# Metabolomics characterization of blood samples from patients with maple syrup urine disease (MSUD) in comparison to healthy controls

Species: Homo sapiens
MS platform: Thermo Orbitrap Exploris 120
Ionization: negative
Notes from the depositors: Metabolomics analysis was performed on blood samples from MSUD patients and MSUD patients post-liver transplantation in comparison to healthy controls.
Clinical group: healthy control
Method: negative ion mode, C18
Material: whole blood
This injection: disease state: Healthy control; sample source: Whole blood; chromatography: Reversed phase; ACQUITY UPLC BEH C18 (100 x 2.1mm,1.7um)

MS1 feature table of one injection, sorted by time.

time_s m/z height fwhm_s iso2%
135 315.235 1.2e5 4 -
135 421.203 1.1e5 4 -
135 585.256 9.1e4 3 -
135 240.059 9.1e4 4 -
135 403.268 7.1e4 6 -
135 671.475 6.6e4 2 -
136 279.233 3.6e5 4 -
136 299.202 2.1e5 2 -
136 223.028 2.0e5 4 -
136 582.282 1.5e5 4 -
136 309.244 9.7e4 4 -
136 600.504 6.7e4 13 -
136 384.242 6.6e4 1 -
136 346.177 5.5e4 2 -
136 187.098 2.8e5 5 -
136 570.341 1.2e5 3 -
136 199.134 1.1e5 4 -
136 485.385 9.9e4 3 -
136 883.534 7.9e4 18 -
136 473.283 4.4e5 2 -
136 489.278 3.6e5 2 -
136 159.009 8.8e4 24 -
136 453.359 8.0e4 10 -
136 443.317 7.7e4 5 -
136 445.296 7.0e4 4 -
136 512.404 6.6e4 3 -
136 784.477 6.5e4 5 -
136 468.273 6.3e4 5 -
136 241.056 5.6e4 3 -
136 676.324 5.5e4 2 -
136 519.348 5.3e4 6 -
137 205.014 2.7e5 25 -
137 478.294 2.5e5 3 -
137 554.302 1.5e5 3 -
137 596.526 1.3e5 16 -
137 858.532 1.3e5 2 -
137 489.359 1.1e5 5 -
137 117.020 6.7e4 4 -
137 755.307 6.0e4 1 -
137 461.327 5.3e4 4 -
137 581.321 3.4e5 4 -
137 337.206 3.1e5 2 -
137 504.310 2.8e5 2 -
137 646.334 2.3e5 4 -
137 660.350 2.2e5 4 -
137 307.195 1.4e5 4 -
137 802.597 1.3e5 12 -
137 650.277 8.6e4 4 -
137 774.527 8.1e4 5 -
137 725.323 7.0e4 3 -
137 451.266 6.3e4 3 -
137 383.242 5.5e4 2 -
137 788.581 5.3e4 8 -
137 267.233 5.6e5 3 -
137 75.700 1.8e5 3 -
137 77.369 1.7e5 2 -
137 671.268 1.5e5 3 35
137 157.123 1.4e5 6 -
137 77.588 1.3e5 3 -
137 85.250 9.3e4 3 -
137 432.261 6.7e4 2 -
137 558.281 6.6e4 3 -
137 75.811 6.3e4 2 -
137 173.082 5.9e4 7 -
137 311.982 5.6e4 5 -
137 177.038 5.4e4 4 -
137 765.248 1.3e5 4 -
137 408.252 1.2e5 3 -
137 433.257 1.1e5 3 -
137 582.510 8.0e4 9 -
137 466.362 7.0e4 12 -
137 379.252 6.6e4 1 -
137 158.012 5.7e4 5 -
137 886.545 5.4e4 5 -
138 854.592 5.6e5 15 -
138 171.103 5.6e5 4 -
138 859.535 1.5e5 11 -
138 871.582 8.4e4 14 -
138 157.087 8.3e4 19 -
138 628.362 6.7e4 5 -
138 129.056 6.0e4 4 -
138 865.579 5.5e4 5 -
138 378.242 3.1e5 8 -
138 415.322 1.4e5 3 -
138 369.301 1.1e5 9 -
138 890.575 9.2e4 5 -
138 496.268 5.2e5 4 -
138 431.317 2.0e5 5 -
138 439.343 1.1e5 11 -
138 566.310 9.6e4 5 -
138 801.548 5.9e4 7 -
138 788.544 2.6e5 10 -
138 572.337 9.3e4 6 -
138 347.226 6.7e4 2 -
138 232.047 5.3e4 2 -
139 604.363 4.5e5 4 -
139 597.305 3.0e5 4 -
139 465.359 2.0e5 13 -
139 293.249 1.6e5 4 -
139 590.347 1.4e5 4 -
139 592.326 8.7e4 6 -
139 535.401 6.9e4 10 -
139 480.273 3.6e5 4 -
139 353.216 2.1e5 4 -
139 438.262 1.9e5 3 -
139 419.317 8.9e4 7 -
139 509.289 8.1e4 5 -
139 652.347 7.6e4 4 -
139 544.266 6.0e4 4 -
139 519.348 5.2e4 3 -
139 502.294 3.5e5 4 -
139 381.232 1.8e5 2 -
139 381.247 9.2e4 5 -
139 466.294 5.3e4 2 -
139 506.289 3.0e5 4 -
139 239.202 1.2e5 5 -
139 483.273 9.9e4 4 -
139 507.273 7.8e4 4 -
139 376.188 6.6e4 3 -
140 489.278 6.6e5 3 -
140 392.292 6.5e5 37 -
140 478.259 2.9e5 4 -
140 415.264 2.8e5 4 -
140 515.189 1.3e5 2 -
140 789.548 1.3e5 9 -
140 435.296 1.2e5 17 -
140 517.390 1.0e5 5 -
140 433.333 1.0e5 6 -
140 434.268 8.5e4 3 -
140 610.313 6.5e4 3 -
140 494.289 3.1e5 3 -
140 285.244 2.2e5 4 -
140 449.327 1.2e5 7 -
140 431.226 9.3e4 4 -
140 650.404 8.9e4 3 -
140 524.289 6.2e4 2 -
140 788.507 3.0e5 5 -
140 460.283 1.1e5 3 -
140 594.342 1.1e5 9 -
140 425.258 9.7e4 4 -
140 354.219 6.8e4 4 -
140 451.240 6.6e4 4 -
140 694.357 5.5e4 5 -
141 115.921 5.9e5 20 -
141 520.305 2.1e5 3 -
141 321.211 1.4e5 4 -
141 385.236 1.3e5 3 -
141 133.031 1.1e5 15 -
141 412.343 8.0e4 4 -
141 371.220 7.4e4 2 -
141 395.266 7.0e4 11 -
141 493.354 5.7e4 5 -
141 409.236 4.3e5 5 -
141 408.261 4.2e5 2 -
141 833.519 4.0e5 7 -
141 378.277 2.1e5 22 -
141 736.528 1.2e5 19 -
141 441.279 1.2e5 2 -
141 115.021 1.1e5 18 -
141 509.385 9.7e4 6 -
141 423.273 9.1e4 4 -
141 607.473 9.0e4 2 -
141 421.299 8.9e4 17 -
141 75.809 8.4e4 3 -
141 379.245 6.4e4 6 -
141 649.523 5.9e4 2 -
141 664.420 5.3e5 2 -
141 736.493 3.1e5 9 -
141 786.493 2.6e5 7 -
141 353.306 1.8e5 4 -
141 789.511 1.3e5 6 -
141 504.275 1.2e5 3 -
141 635.508 1.1e5 2 -
141 860.539 1.0e5 8 -
141 713.352 7.7e4 3 -
141 315.254 7.4e4 4 -
141 690.435 6.4e4 3 -
141 352.286 5.7e4 2 -
141 211.134 5.4e4 6 -
141 395.317 5.2e4 5 -
141 85.029 5.2e4 5 -
141 450.263 4.7e5 4 -
141 351.291 2.8e5 5 -
141 380.257 1.4e5 7 -
141 421.332 1.0e5 8 -
141 339.233 9.6e4 5 -
141 508.328 9.3e4 3 -
141 492.362 9.0e4 12 -
141 856.598 8.5e4 17 -
141 351.221 7.3e4 2 -
141 535.304 7.1e4 2 -
141 589.448 6.9e4 4 -
142 458.349 4.6e5 3 -
142 464.278 3.9e5 4 -
142 435.252 2.1e5 4 -
142 792.555 1.8e5 13 -
142 444.333 1.7e5 2 -
142 360.193 1.5e5 2 -
142 648.388 1.2e5 5 -
142 552.295 8.3e4 4 -
142 445.332 5.6e5 5 -
142 398.328 1.1e5 2 -
142 367.244 6.9e4 12 -
142 285.271 6.6e4 6 -
142 383.317 6.5e4 3 -
142 602.428 1.4e5 9 -
142 510.284 8.5e4 5 -
142 484.365 5.1e5 3 -
142 470.349 1.9e5 3 -
142 600.412 1.0e5 5 -
142 465.282 1.0e5 4 -
142 424.343 8.9e4 2 -
142 353.343 7.7e4 9 -
142 639.335 5.2e4 1 -
143 422.268 1.7e5 4 -
143 638.368 1.2e5 3 -
143 306.135 8.7e4 3 -
143 664.383 6.4e4 2 -
143 410.328 5.6e4 3 -
143 240.059 5.2e4 3 -
143 319.228 1.9e5 2 -
143 670.394 1.6e5 3 -
143 827.564 1.3e5 9 -
143 568.326 9.3e4 4 -
143 731.308 6.8e4 3 -
143 435.273 5.3e4 2 -
143 467.374 7.4e5 5 -
143 530.302 2.4e5 3 -
143 490.294 2.1e5 3 -
143 638.331 1.9e5 5 -
143 622.372 1.7e5 3 -
143 485.368 1.6e5 3 -
143 481.354 1.5e5 3 -
143 327.291 1.3e5 1 -
143 576.331 1.1e5 4 -
143 399.275 1.1e5 4 -
143 724.529 1.1e5 22 -
143 648.351 9.4e4 8 -
143 835.530 8.5e4 20 -
143 638.309 8.2e4 1 -
143 257.240 7.9e4 3 -
143 311.296 7.3e4 16 -
143 185.118 6.6e4 21 -
143 475.343 6.3e4 3 -
143 161.063 5.6e4 14 -
143 367.285 5.6e4 5 -
143 609.474 5.6e4 4 -
144 385.258 7.5e5 3 -
144 557.321 6.9e5 4 -
144 636.350 4.9e5 5 -
144 239.060 3.6e5 3 -
144 559.473 3.4e5 2 -
144 582.342 3.2e5 3 -
144 774.566 2.7e5 1 -
144 481.313 2.7e5 4 -
144 684.409 2.7e5 3 -
144 626.277 2.1e5 4 -
144 361.236 2.1e5 3 -
144 511.400 2.1e5 3 -
144 608.357 2.1e5 4 -
144 69.808 1.8e5 3 -
144 737.496 1.7e5 7 -
144 611.508 1.6e5 4 -
144 280.232 1.5e5 2 -
144 518.289 1.3e5 3 -
144 161.022 1.3e5 56 -
144 652.383 1.2e5 4 -
144 512.404 1.2e5 2 -
144 764.600 1.2e5 5 -
144 347.221 1.1e5 3 -
144 625.523 8.6e4 4 -
144 391.281 8.1e4 2 -
144 737.532 6.9e4 7 -
144 688.383 5.2e4 4 -
144 840.576 6.9e5 8 20
144 384.261 3.9e5 3 -
144 947.611 3.5e5 2 -
144 325.239 2.6e5 3 -
144 358.242 2.5e5 6 -
144 504.310 2.1e5 4 -
144 666.363 1.4e5 5 -
144 793.558 1.1e5 5 -
144 634.373 1.1e5 2 -
144 662.366 1.0e5 4 -
144 482.255 9.3e4 8 -
144 117.019 8.0e4 7 -
144 905.563 7.1e4 1 -
144 750.383 6.7e4 2 -
144 751.548 6.7e4 3 -
144 534.281 2.1e5 3 -
144 495.273 2.1e5 4 -
144 552.204 2.0e5 3 -
144 341.251 1.5e5 3 -
144 592.466 1.4e5 4 -
144 491.374 1.2e5 11 -
144 293.176 7.3e4 6 -
144 606.342 7.0e4 5 -
144 513.416 7.0e4 2 -
144 686.476 6.1e4 4 -
144 676.383 5.3e4 5 -
144 763.597 1.9e5 10 -
144 930.499 7.6e4 5 -
144 352.294 6.5e4 5 -
144 128.960 6.3e4 2 -
144 221.082 6.3e4 9 -
144 254.213 5.4e4 1 -
145 506.325 1.1e5 3 -
145 652.323 1.0e5 4 -
145 620.357 6.7e4 8 -
145 515.274 6.7e4 3 -
145 666.399 6.6e4 4 -
145 346.177 6.6e4 2 -
145 409.332 6.2e4 6 -
145 482.316 6.2e4 2 -
145 672.352 5.9e4 1 -
145 774.545 6.0e5 11 -
145 413.291 2.2e5 4 -
145 389.283 1.7e5 4 -
145 742.444 1.4e5 2 -
145 842.483 1.4e5 8 -
145 553.484 1.2e5 2 -
145 560.297 1.2e5 4 -
145 550.315 9.4e4 10 -
145 165.019 8.3e4 12 -
145 115.076 7.4e4 5 -
145 684.373 7.3e4 4 -
145 405.284 6.8e4 2 -
145 372.258 6.7e4 3 -
145 477.359 6.7e4 9 -
145 316.258 6.6e4 2 -
145 860.537 6.5e4 2 -
145 333.265 7.1e5 2 -
145 591.463 3.0e5 5 -
145 578.219 1.3e5 4 -
145 696.373 1.0e5 2 -
145 610.373 9.9e4 5 -
145 921.498 8.8e4 4 -
145 680.378 7.0e4 5 -
145 447.348 3.3e5 8 -
145 729.383 2.6e5 3 -
145 279.243 2.1e5 2 -
145 301.239 1.1e5 4 -
145 393.285 1.1e5 27 -
145 805.439 8.8e4 2 -
145 652.346 7.3e4 4 -
145 860.493 6.4e4 6 -
145 646.372 5.8e4 3 -
145 646.188 5.5e4 1 -
146 315.254 3.4e5 3 -
146 319.249 2.3e5 3 -
146 492.310 8.1e4 5 -
146 749.581 7.2e4 10 -
146 306.110 6.8e4 2 -
146 592.326 6.8e4 2 -
146 359.280 3.3e5 4 -
146 532.305 1.3e5 5 -
146 66.591 1.1e5 3 -
146 343.266 6.7e4 3 -
146 694.394 5.8e4 2 -
146 826.560 2.7e5 9 -
146 697.357 1.3e5 3 -
146 345.265 1.3e5 4 -
146 592.362 1.2e5 6 -
146 508.350 1.2e5 17 -
146 775.597 1.1e5 11 -
146 163.037 6.7e4 9 -
146 85.171 6.4e4 9 -
146 773.517 6.4e4 3 -
146 824.472 6.1e4 3 -
146 496.305 6.1e4 3 -
147 493.390 2.3e5 8 -
147 608.320 1.4e5 3 -
147 636.388 1.3e5 4 -
147 481.301 1.0e5 5 -
147 565.447 9.9e4 7 -
147 762.541 9.2e4 6 -
147 812.545 8.9e4 26 -
147 692.378 8.5e4 5 -
147 727.459 6.2e4 2 -
147 502.294 6.1e4 2 -
147 538.352 6.5e5 3 -
147 640.347 5.0e5 3 -
147 530.370 1.3e5 8 -
147 250.145 8.3e4 4 -
147 397.332 8.2e4 7 -
147 360.284 7.4e4 3 -
147 173.046 6.2e4 4 -
147 510.344 6.1e4 8 -
147 118.036 5.5e4 6 -
147 327.291 1.2e5 4 -
147 610.337 8.3e4 3 -
147 457.317 5.8e4 2 -
147 508.282 2.4e5 3 -
147 789.444 1.0e5 3 -
147 706.394 8.9e4 6 -
147 562.256 8.5e4 4 -
147 493.354 7.2e4 5 -
147 245.984 5.5e4 3 -
148 622.336 6.5e5 4 -
148 725.389 2.6e5 2 -
